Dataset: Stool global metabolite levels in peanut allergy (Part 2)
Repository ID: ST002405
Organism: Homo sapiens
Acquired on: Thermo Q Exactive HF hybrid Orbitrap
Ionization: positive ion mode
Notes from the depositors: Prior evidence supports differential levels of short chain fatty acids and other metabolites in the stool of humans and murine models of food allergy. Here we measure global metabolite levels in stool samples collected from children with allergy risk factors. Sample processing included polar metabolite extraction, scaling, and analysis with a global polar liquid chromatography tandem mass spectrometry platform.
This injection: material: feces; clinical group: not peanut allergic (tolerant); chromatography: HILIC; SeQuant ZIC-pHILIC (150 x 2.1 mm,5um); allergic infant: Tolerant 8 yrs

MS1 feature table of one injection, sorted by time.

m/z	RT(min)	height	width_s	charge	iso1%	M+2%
225.124	6.67	3.3e5	20	-	-	-
161.081	6.67	3.2e5	20	-	-	-
88.076	6.67	2.6e5	14	-	-	-
227.067	6.67	2.4e5	14	-	-	-
270.132	6.67	2.0e5	32	-	-	-
295.126	6.67	2.0e5	13	-	-	-
277.117	6.67	1.8e5	16	-	-	-
233.100	6.67	1.7e5	13	-	-	-
228.144	6.67	1.6e5	32	-	-	-
268.117	6.67	1.5e5	42	-	-	-
274.194	6.67	1.4e5	16	-	-	-
222.134	6.67	1.4e5	28	-	-	-
201.034	6.67	1.3e5	11	-	-	-
409.170	6.67	1.3e5	19	-	-	-
213.124	6.70	9.0e5	20	-	-	-
206.085	6.70	2.8e5	25	-	-	-
161.093	6.70	2.7e5	16	-	-	-
201.087	6.70	1.9e5	19	-	-	-
296.123	6.70	1.3e5	25	-	-	-
256.130	6.73	4.9e5	39	-	-	-
111.045	6.73	4.7e5	14	-	-	-
238.109	6.73	2.0e5	28	-	-	-
274.129	6.73	1.8e5	32	-	-	-
181.061	6.73	1.8e5	49	-	-	-
250.179	6.73	1.6e5	17	-	-	-
326.205	6.73	1.6e5	14	-	-	-
284.123	6.73	1.6e5	31	-	-	-
240.135	6.73	1.5e5	10	-	-	-
182.102	6.73	1.4e5	10	-	-	-
231.134	6.75	4.8e5	28	-	-	-
317.172	6.75	3.9e5	35	-	-	-
231.114	6.75	3.4e5	14	-	-	-
210.124	6.75	3.2e5	19	-	-	-
247.109	6.75	2.7e5	20	-	-	-
268.130	6.75	2.0e5	24	-	-	-
244.119	6.75	1.9e5	28	-	-	-
277.120	6.75	1.8e5	31	-	-	-
217.108	6.75	1.6e5	20	-	-	-
296.162	6.75	1.5e5	27	-	-	-
282.145	6.75	1.4e5	49	-	-	-
345.166	6.75	1.3e5	53	-	-	-
326.209	6.75	1.3e5	25	-	-	-
283.166	6.75	1.3e5	35	-	-	-
204.087	6.78	6.4e5	22	-	-	-
242.103	6.78	6.0e5	9	-	-	-
114.055	6.78	3.8e5	25	-	-	-
185.111	6.78	3.8e5	16	-	-	-
130.050	6.78	2.7e5	25	-	-	-
211.072	6.78	2.4e5	11	-	-	-
209.128	6.78	2.0e5	16	-	-	-
207.106	6.78	2.0e5	28	-	-	-
218.139	6.78	1.9e5	24	-	-	-
315.156	6.78	1.9e5	12	-	-	-
330.174	6.78	1.9e5	19	-	-	-
342.157	6.78	1.7e5	17	-	-	-
204.160	6.78	1.7e5	9	-	-	-
141.091	6.78	1.6e5	16	-	-	-
245.114	6.78	1.6e5	28	-	-	-
222.087	6.78	1.6e5	32	-	-	-
284.134	6.78	1.5e5	11	-	-	-
126.055	6.78	1.5e5	19	-	-	-
154.098	6.78	1.4e5	11	-	-	-
159.085	6.78	1.3e5	9	-	-	-
241.118	6.80	6.5e5	26	-	-	-
408.163	6.80	5.5e5	30	-	-	-
295.127	6.80	4.9e5	19	-	-	-
151.123	6.80	4.6e5	12	-	-	-
289.211	6.80	4.4e5	19	-	-	-
144.982	6.80	3.6e5	48	-	-	-
186.113	6.80	3.5e5	19	-	-	-
335.130	6.80	3.4e5	16	-	-	-
265.117	6.80	3.0e5	8	-	-	-
189.088	6.80	3.0e5	9	-	-	-
323.195	6.80	3.0e5	14	-	-	-
207.106	6.80	2.8e5	22	-	-	-
281.151	6.80	2.7e5	34	-	-	-
342.153	6.80	2.6e5	30	-	-	-
214.091	6.80	2.4e5	25	-	-	-
301.138	6.80	2.0e5	22	-	-	-
259.130	6.80	2.0e5	20	-	-	-
277.154	6.80	1.9e5	14	-	-	-
113.060	6.80	1.9e5	19	-	-	-
291.132	6.80	1.8e5	17	-	-	-
324.156	6.80	1.8e5	22	-	-	-
239.114	6.80	1.5e5	22	-	-	-
307.127	6.80	1.3e5	9	-	-	-
308.195	6.83	5.7e5	30	-	-	-
274.147	6.83	5.6e5	26	-	-	-
408.168	6.83	4.8e5	33	-	-	-
289.213	6.83	4.5e5	19	-	-	-
95.061	6.83	4.4e5	11	-	-	-
317.169	6.83	3.8e5	37	-	-	-
330.177	6.83	3.5e5	16	-	-	-
335.133	6.83	3.5e5	9	-	-	-
193.098	6.83	3.4e5	23	-	-	-
247.107	6.83	3.1e5	9	-	-	-
227.066	6.83	3.0e5	19	-	-	-
265.119	6.83	3.0e5	16	-	-	-
272.114	6.83	2.9e5	19	-	-	-
270.134	6.83	2.5e5	29	-	-	-
260.114	6.83	2.5e5	30	-	-	-
251.102	6.83	2.5e5	9	-	-	-
327.192	6.83	2.2e5	16	-	-	-
184.108	6.83	2.2e5	16	-	-	-
156.102	6.83	2.0e5	26	-	-	-
250.181	6.83	2.0e5	16	-	-	-
254.149	6.83	2.0e5	20	-	-	-
258.134	6.83	1.9e5	36	-	-	-
339.165	6.83	1.8e5	11	-	-	-
311.122	6.83	1.8e5	32	-	-	-
299.123	6.83	1.8e5	25	-	-	-
238.130	6.83	1.8e5	9	-	-	-
291.135	6.83	1.8e5	30	-	-	-
254.103	6.83	1.7e5	20	-	-	-
296.125	6.83	1.7e5	28	-	-	-
120.066	6.83	1.6e5	33	-	-	-
257.150	6.85	9.0e5	30	1	21	-
285.146	6.85	7.8e5	30	-	-	-
295.128	6.85	6.0e5	13	-	-	-
213.124	6.85	5.2e5	10	-	-	-
216.134	6.85	4.9e5	14	-	-	-
308.198	6.85	4.5e5	34	-	-	-
95.061	6.85	4.2e5	16	-	-	-
637.327	6.85	4.1e5	42	1	59	-
144.072	6.85	4.0e5	19	-	-	-
144.134	6.85	3.6e5	14	-	-	-
297.145	6.85	3.1e5	27	-	-	-
203.140	6.85	3.0e5	12	-	-	-
141.126	6.85	2.9e5	16	-	-	-
237.159	6.85	2.8e5	25	-	-	-
135.102	6.85	2.7e5	16	-	-	-
154.050	6.85	2.6e5	11	-	-	-
276.154	6.85	2.4e5	12	-	-	-
388.179	6.85	2.2e5	25	-	-	-
149.081	6.85	2.0e5	17	-	-	-
342.202	6.85	2.0e5	11	-	-	-
281.112	6.85	1.9e5	39	-	-	-
341.169	6.85	1.9e5	25	-	-	-
241.155	6.85	1.8e5	14	-	-	-
292.164	6.85	1.8e5	25	-	-	-
166.054	6.85	1.6e5	8	-	-	-
140.700	6.85	1.5e5	20	-	-	-
378.165	6.85	1.3e5	11	-	-	-
241.119	6.88	6.6e5	20	-	-	-
215.139	6.88	6.3e5	17	-	-	-
217.064	6.88	5.9e5	9	-	-	-
227.103	6.88	5.0e5	14	-	-	-
245.149	6.88	4.6e5	11	-	-	-
294.153	6.88	3.0e5	32	-	-	-
155.082	6.88	2.8e5	9	-	-	-
145.099	6.88	2.4e5	8	-	-	-
320.198	6.88	2.4e5	20	-	-	-
273.108	6.88	2.3e5	32	-	-	-
141.464	6.88	2.2e5	22	-	-	-
163.133	6.88	2.2e5	20	-	-	-
368.181	6.88	2.1e5	13	-	-	-
478.226	6.88	2.0e5	11	-	-	-
212.103	6.91	6.0e5	13	-	-	-
637.322	6.91	5.7e5	41	-	-	-
175.108	6.91	5.6e5	25	-	-	-
179.082	6.91	4.3e5	40	-	-	-
297.143	6.91	4.0e5	19	-	-	-
226.108	6.91	3.4e5	25	-	-	-
373.142	6.91	3.3e5	13	-	-	-
289.139	6.91	3.1e5	11	-	-	-
323.198	6.91	3.0e5	26	-	-	-
242.114	6.91	2.9e5	11	-	-	-
388.183	6.91	2.9e5	30	-	-	-
317.181	6.91	2.7e5	11	-	-	-
275.160	6.91	2.6e5	8	-	-	-
371.183	6.91	2.5e5	17	-	-	-
125.071	6.91	2.5e5	9	-	-	-
81.034	6.91	2.4e5	19	-	-	-
295.166	6.91	2.3e5	16	-	-	-
236.114	6.93	7.5e5	12	-	-	-
188.074	6.93	6.2e5	17	-	-	-
144.133	6.93	4.9e5	19	-	-	-
255.096	6.93	4.9e5	32	1	20	-
175.109	6.93	3.7e5	11	-	-	-
373.145	6.93	3.7e5	10	-	-	-
100.113	6.93	2.9e5	22	-	-	-
141.006	6.93	2.9e5	6	-	-	-
141.048	6.93	2.6e5	16	-	-	-
166.120	6.93	2.4e5	17	-	-	-
249.124	6.93	1.5e5	35	-	-	-
232.117	6.96	6.9e5	51	-	-	-
240.124	6.96	6.1e5	17	-	-	-
639.336	6.96	5.0e5	8	-	-	-
201.124	6.96	4.3e5	16	-	-	-
116.071	6.96	3.9e5	6	-	-	-
236.185	6.96	3.5e5	32	-	-	-
96.225	6.96	3.4e5	10	-	-	-
401.192	6.96	3.1e5	14	-	-	-
184.118	6.96	3.1e5	16	-	-	-
371.180	6.96	3.0e5	13	-	-	-
141.127	6.96	2.8e5	11	-	-	-
236.104	6.96	2.7e5	19	-	-	-
315.153	6.96	2.7e5	10	-	-	-
337.138	6.96	2.6e5	8	-	-	-
86.359	6.96	2.4e5	16	-	-	-
